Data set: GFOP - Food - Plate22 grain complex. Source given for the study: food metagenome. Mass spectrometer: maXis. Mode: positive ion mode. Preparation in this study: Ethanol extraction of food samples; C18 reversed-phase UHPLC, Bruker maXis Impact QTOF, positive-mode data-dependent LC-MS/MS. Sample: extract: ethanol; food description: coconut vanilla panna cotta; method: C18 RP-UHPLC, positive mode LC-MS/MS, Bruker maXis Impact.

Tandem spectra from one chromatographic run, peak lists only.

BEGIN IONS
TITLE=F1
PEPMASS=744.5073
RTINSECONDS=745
283.2673 65
284.2688 17
311.2985 80
312.3001 16
605.4739 8
744.5060 999
END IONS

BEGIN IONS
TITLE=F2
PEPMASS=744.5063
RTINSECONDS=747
283.2666 65
284.2680 19
311.2973 77
312.2994 17
742.0211 6
744.5067 999
END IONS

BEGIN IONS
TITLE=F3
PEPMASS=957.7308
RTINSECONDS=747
283.2647 69
284.2693 26
953.7802 10
954.7856 8
955.7133 94
957.7328 999
END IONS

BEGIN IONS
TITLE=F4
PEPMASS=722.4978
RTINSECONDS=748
283.2665 59
311.2990 80
312.2943 10
607.3982 8
685.4430 23
686.4529 11
719.5225 14
720.4996 12
722.4939 999
END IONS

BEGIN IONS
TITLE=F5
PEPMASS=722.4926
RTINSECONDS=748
283.2661 77
284.2746 9
311.2981 65
312.3035 16
607.4026 5
685.4446 19
719.4955 9
720.0160 6
720.4710 6
720.5156 7
722.4938 999
END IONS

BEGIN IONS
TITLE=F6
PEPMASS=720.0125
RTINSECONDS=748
283.2656 999
284.2657 196
311.2960 819
312.3030 107
391.1974 71
551.3434 75
717.5011 90
END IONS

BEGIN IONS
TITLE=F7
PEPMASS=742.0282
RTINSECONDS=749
283.2667 964
284.2692 282
311.2980 999
312.2991 274
738.5161 107
739.0045 121
739.5327 167
740.0173 98
END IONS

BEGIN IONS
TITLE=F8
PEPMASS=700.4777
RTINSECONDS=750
153.1287 12
209.1181 30
283.2290 12
283.2671 63
311.2997 56
409.3320 14
437.3671 14
447.3157 38
449.3224 12
465.4003 12
475.3393 13
477.3555 16
495.4438 51
496.4440 22
503.3761 21
517.4309 17
700.4803 999
END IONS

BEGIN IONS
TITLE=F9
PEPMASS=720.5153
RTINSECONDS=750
283.2636 937
284.2698 164
311.2961 999
312.3040 198
594.3823 58
717.4875 133
END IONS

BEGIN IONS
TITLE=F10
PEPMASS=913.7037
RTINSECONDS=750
283.2649 41
284.2692 35
909.7657 6
910.7549 7
911.6866 144
913.7043 999
END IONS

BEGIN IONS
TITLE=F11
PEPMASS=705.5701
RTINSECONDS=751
153.1292 22
183.1749 38
209.1143 98
211.1297 20
239.2383 21
425.3311 48
427.3589 29
447.3148 116
448.2963 20
449.3274 106
450.3408 20
475.3492 42
476.3460 21
477.3597 29
495.4467 97
496.4464 34
503.3803 36
504.3813 31
505.3937 53
517.4281 47
521.4675 31
701.4827 43
701.9874 272
702.4854 152
702.9921 66
703.5542 718
705.5705 999
END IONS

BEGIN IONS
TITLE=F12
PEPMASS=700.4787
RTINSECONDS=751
209.1191 18
283.2660 62
284.2701 13
311.2972 53
312.3027 14
409.3430 7
425.3244 5
447.3140 11
449.3254 6
465.4017 6
495.4445 21
496.4301 5
700.4789 999
END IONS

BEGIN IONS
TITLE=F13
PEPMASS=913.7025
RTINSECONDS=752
283.2677 52
284.2699 25
285.2740 8
311.2960 7
909.7492 12
910.7347 9
911.6873 96
913.7036 999
END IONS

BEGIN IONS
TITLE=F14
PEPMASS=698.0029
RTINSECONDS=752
283.2656 999
284.2704 241
311.2986 959
312.3003 414
409.3439 76
495.4470 197
694.5750 80
695.4721 85
END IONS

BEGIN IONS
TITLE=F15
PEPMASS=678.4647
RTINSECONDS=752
283.2679 48
284.2654 26
311.2974 50
495.4447 23
678.4667 999
END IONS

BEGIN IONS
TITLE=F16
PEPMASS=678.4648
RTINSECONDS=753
283.2646 40
284.2651 13
311.2986 59
312.2949 17
409.3316 13
495.4503 22
675.4683 19
678.4669 999
END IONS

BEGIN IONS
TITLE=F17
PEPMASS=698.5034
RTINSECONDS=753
283.2665 999
284.2730 277
311.2976 793
312.2996 314
465.4000 73
495.4450 194
695.5757 130
695.7931 63
END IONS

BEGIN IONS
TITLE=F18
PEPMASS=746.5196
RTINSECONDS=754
283.2634 65
284.2693 33
311.2954 77
312.3000 29
744.1546 90
744.4999 264
744.8232 53
745.0083 142
746.5215 999
END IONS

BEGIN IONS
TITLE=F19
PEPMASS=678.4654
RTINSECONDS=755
283.2652 39
284.2678 9
311.2971 38
312.3026 8
675.4742 7
676.4819 5
678.4658 999
END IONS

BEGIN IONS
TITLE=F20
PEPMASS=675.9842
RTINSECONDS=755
239.2351 74
283.2664 643
284.2691 172
311.2995 999
312.2990 299
END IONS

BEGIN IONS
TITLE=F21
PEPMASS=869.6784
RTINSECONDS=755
283.2644 36
284.2676 20
593.2772 19
867.6583 126
869.6740 999
END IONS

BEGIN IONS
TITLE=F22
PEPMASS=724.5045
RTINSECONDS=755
283.2662 82
284.2686 19
311.2975 77
663.4554 18
685.4399 46
686.4476 28
721.5659 27
722.4939 206
722.9927 137
724.5080 999
END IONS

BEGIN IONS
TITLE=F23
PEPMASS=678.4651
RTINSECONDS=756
283.2638 57
311.2962 44
312.2975 8
678.4644 999
END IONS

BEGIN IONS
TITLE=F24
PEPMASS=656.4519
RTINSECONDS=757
283.2626 25
311.2988 41
312.3033 14
656.4512 999
END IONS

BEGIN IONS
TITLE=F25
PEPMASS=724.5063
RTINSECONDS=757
95.0881 19
283.2655 74
311.2971 79
552.3338 25
663.4558 23
685.4479 30
686.4380 30
721.5294 18
722.4953 110
722.9932 122
724.5070 999
END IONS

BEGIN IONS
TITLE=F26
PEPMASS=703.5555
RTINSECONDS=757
109.1039 14
183.1759 20
197.1891 12
265.1797 181
266.1843 17
283.2697 21
293.2107 72
294.2170 14
311.3003 33
411.3511 16
412.3534 17
439.3829 52
440.3847 25
461.3613 28
462.3647 11
481.3859 39
482.3863 14
503.3739 144
504.3757 47
505.3845 23
531.4038 29
559.4392 13
700.4778 201
700.9760 157
701.4789 70
701.9722 21
703.5529 999
END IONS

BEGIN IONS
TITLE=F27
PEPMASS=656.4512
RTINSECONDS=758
283.2669 29
284.2722 7
311.2967 39
312.3000 16
656.4520 999
END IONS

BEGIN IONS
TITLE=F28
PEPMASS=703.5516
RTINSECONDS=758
85.1030 11
155.1451 13
183.1755 27
197.1915 18
225.1893 12
225.2243 11
237.1501 14
265.1791 138
266.1837 18
283.2693 20
293.2107 55
311.2217 10
311.2971 22
321.2369 16
411.3526 15
439.3817 54
440.3838 23
461.3636 37
481.3935 33
482.3989 11
503.3735 98
504.3754 46
531.4020 24
700.4760 65
700.9832 72
701.4833 61
701.9861 20
703.5526 999
END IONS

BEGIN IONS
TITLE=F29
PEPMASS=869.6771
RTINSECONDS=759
283.2616 40
284.2686 23
311.2889 19
593.2728 26
867.6572 556
869.6768 999
END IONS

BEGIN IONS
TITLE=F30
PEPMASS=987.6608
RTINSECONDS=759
311.2972 167
312.2995 44
899.5909 15
900.1017 28
921.6259 15
985.1896 26
987.6606 999
END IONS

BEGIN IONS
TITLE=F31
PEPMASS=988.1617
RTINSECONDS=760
133.0850 12
311.2972 170
312.3011 38
900.1118 17
900.5984 18
922.1235 24
922.6223 18
943.6414 16
944.6340 15
985.2098 14
988.1615 999
END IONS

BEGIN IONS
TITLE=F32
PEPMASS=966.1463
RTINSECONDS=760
311.2967 109
312.2979 26
393.2198 12
481.2657 11
900.1074 17
963.6818 18
966.1469 999
END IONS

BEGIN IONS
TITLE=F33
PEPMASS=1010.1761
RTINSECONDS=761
311.2967 119
312.3015 20
899.5936 12
922.1093 13
922.6106 18
923.1257 20
943.6324 20
944.1515 23
944.6339 14
966.1586 20
966.6431 13
1007.6854 19
1008.1833 12
1010.1735 999
END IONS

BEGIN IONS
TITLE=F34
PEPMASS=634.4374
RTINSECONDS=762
283.2704 35
311.2969 29
634.4385 999
END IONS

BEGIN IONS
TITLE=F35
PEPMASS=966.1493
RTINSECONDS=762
311.2956 120
312.3022 16
878.1059 8
899.6227 10
921.6221 12
922.6185 11
962.4287 7
963.1892 10
963.6522 13
966.1468 999
END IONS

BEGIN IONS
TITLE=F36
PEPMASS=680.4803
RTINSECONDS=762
283.2663 62
311.2974 40
312.2969 17
523.4793 35
617.5134 26
677.4037 17
677.4844 21
678.4634 87
678.9779 37
680.4825 999
END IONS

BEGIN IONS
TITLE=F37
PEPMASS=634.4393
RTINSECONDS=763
283.2662 60
311.2898 24
631.4307 23
634.4390 999
END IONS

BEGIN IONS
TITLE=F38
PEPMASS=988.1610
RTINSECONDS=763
311.2964 107
312.3008 13
339.3302 8
748.5331 7
900.1080 9
900.6136 14
901.1132 10
921.6111 15
922.1171 22
922.6199 7
943.6165 15
944.1270 15
985.6805 7
988.1592 999
END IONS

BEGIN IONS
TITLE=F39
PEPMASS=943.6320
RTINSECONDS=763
311.2974 88
312.2992 35
355.3204 7
899.6070 7
900.0904 7
941.1473 8
941.6569 12
943.6322 999
END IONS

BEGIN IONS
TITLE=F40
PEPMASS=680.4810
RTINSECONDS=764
283.2642 66
284.2744 27
311.2939 38
617.5201 24
677.4175 29
678.4631 68
678.9711 34
680.4798 999
END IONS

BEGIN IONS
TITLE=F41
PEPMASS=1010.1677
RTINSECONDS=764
133.0860 14
311.2957 95
312.2980 22
807.6882 9
922.1232 25
922.6265 22
923.1216 9
943.6351 13
944.1392 28
965.6489 27
966.1464 18
966.6470 14
967.1510 10
999.1844 10
1007.6799 9
1008.1848 12
1008.6513 10
1010.1708 999
END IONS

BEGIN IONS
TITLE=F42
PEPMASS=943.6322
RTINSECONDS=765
133.0867 11
311.2960 123
312.2977 28
313.3023 6
349.1855 7
481.2624 8
615.4529 7
855.5829 6
899.6039 9
941.1605 7
941.6377 7
943.6324 999
END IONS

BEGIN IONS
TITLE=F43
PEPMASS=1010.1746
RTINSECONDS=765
89.0600 10
133.0835 9
311.2956 108
312.2947 27
899.6030 10
900.0986 11
922.1177 30
922.6215 16
943.6402 10
944.1328 21
944.6357 19
965.6443 22
966.1500 18
966.6522 15
967.1599 13
1007.6950 18
1010.1713 999
END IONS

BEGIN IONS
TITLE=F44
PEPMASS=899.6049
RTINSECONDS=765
95.0847 10
311.2954 129
312.2970 14
897.5904 10
899.6029 999
END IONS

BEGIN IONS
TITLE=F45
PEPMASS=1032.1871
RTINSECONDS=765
311.2946 99
312.3025 24
922.1468 13
944.1487 41
944.6289 42
945.1455 23
965.6549 31
966.1425 46
966.6469 25
967.1438 13
987.6525 16
988.1696 22
988.6608 27
989.1568 13
989.6324 12
1029.2054 13
1032.1865 999
END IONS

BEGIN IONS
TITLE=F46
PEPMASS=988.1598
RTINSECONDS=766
89.0631 7
311.2961 115
312.2999 31
525.2889 8
899.6152 6
900.1113 13
900.6192 9
901.6053 7
921.6129 19
922.1203 22
922.6168 9
943.6281 8
944.1456 12
944.6366 8
984.7183 9
985.6738 9
986.6003 6
986.6526 7
988.1580 999
END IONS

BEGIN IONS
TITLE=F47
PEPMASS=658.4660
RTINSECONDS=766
283.2648 30
311.2999 60
656.4424 25
658.4653 999
END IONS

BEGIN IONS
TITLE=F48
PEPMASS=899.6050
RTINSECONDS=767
133.0858 10
311.2974 135
312.2972 35
571.4104 7
899.6033 999
END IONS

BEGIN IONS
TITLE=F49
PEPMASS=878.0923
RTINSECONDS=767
311.2968 120
312.2998 43
875.5873 9
876.5818 10
878.0922 999
END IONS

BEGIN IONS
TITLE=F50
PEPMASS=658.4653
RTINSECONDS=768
311.2912 55
656.4554 39
658.4633 999
END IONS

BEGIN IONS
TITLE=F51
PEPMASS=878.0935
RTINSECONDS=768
311.2975 104
312.2999 33
875.6083 12
878.0932 999
END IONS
